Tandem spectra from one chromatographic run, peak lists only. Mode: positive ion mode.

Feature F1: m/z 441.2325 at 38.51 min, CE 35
strong (>30%): 308.8227 423.2939 146.8963 278.9606
medium (5-30%): 395.1311 128.9062 193.1452 397.0467 243.0852 341.0841 366.3767 352.9337 261.1652 427.0677 274.0371 356.3685 308.0195 276.7887 428.9451
weak (<5%): 289.3005 332.8178 410.0332

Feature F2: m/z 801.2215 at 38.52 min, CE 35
strong (>30%): 301.0717
medium (5-30%): 286.0965

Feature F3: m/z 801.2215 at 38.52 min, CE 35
strong (>30%): 301.1151 302.1181
medium (5-30%): 286.0539
weak (<5%): 287.1520 258.1105

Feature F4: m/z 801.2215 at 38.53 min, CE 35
strong (>30%): 301.1373 302.1296
medium (5-30%): 286.0789 303.1060 287.1207
weak (<5%): 258.0819

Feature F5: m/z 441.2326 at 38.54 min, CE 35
strong (>30%): 423.3195 308.7758 146.9328 279.1491
medium (5-30%): 397.2403 129.0849 405.2525 432.1473 193.1076 395.2735 396.3833 321.1183 294.9791 380.7478 276.1506 425.2325 261.2737 420.7164 413.4667 301.1138 359.9481 352.7450

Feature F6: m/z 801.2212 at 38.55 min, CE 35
strong (>30%): 301.1054
medium (5-30%): 286.0229

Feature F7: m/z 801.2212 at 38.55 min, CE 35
strong (>30%): 301.1229 302.1393
medium (5-30%): 286.1075
weak (<5%): 287.1392

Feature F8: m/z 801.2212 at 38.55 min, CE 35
strong (>30%): 301.1255 302.1348
medium (5-30%): 286.0488 303.1339 287.1038
weak (<5%): 258.0810

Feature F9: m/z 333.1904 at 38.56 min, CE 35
strong (>30%): 297.0893 315.0638 279.1211
medium (5-30%): 261.1640 135.1217 144.9064 162.8879 249.0661 243.1184
weak (<5%): 193.0291 171.0259 152.9968 219.0988 126.9623 201.1358 159.1323 215.1396

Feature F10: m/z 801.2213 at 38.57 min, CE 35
strong (>30%): 301.0503
medium (5-30%): 286.0193

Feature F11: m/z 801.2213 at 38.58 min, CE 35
strong (>30%): 301.1374 302.2170
medium (5-30%): 286.0687
weak (<5%): 258.0587 287.1813

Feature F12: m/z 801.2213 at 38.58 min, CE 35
strong (>30%): 301.1751 302.1323
medium (5-30%): 286.0547 303.1145 287.1578
weak (<5%): 258.1116

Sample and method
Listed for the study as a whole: Petroselinum crispum, blank sample
Acquired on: LTQ-FT (Thermo Fisher Scientific)
Sample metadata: organism: Petroselinum crispum; tissue: shoot; cultivar: Paramount; treatment: cultivation shelf grown, 34S labeled
Project: LC-MS analysis of parsley
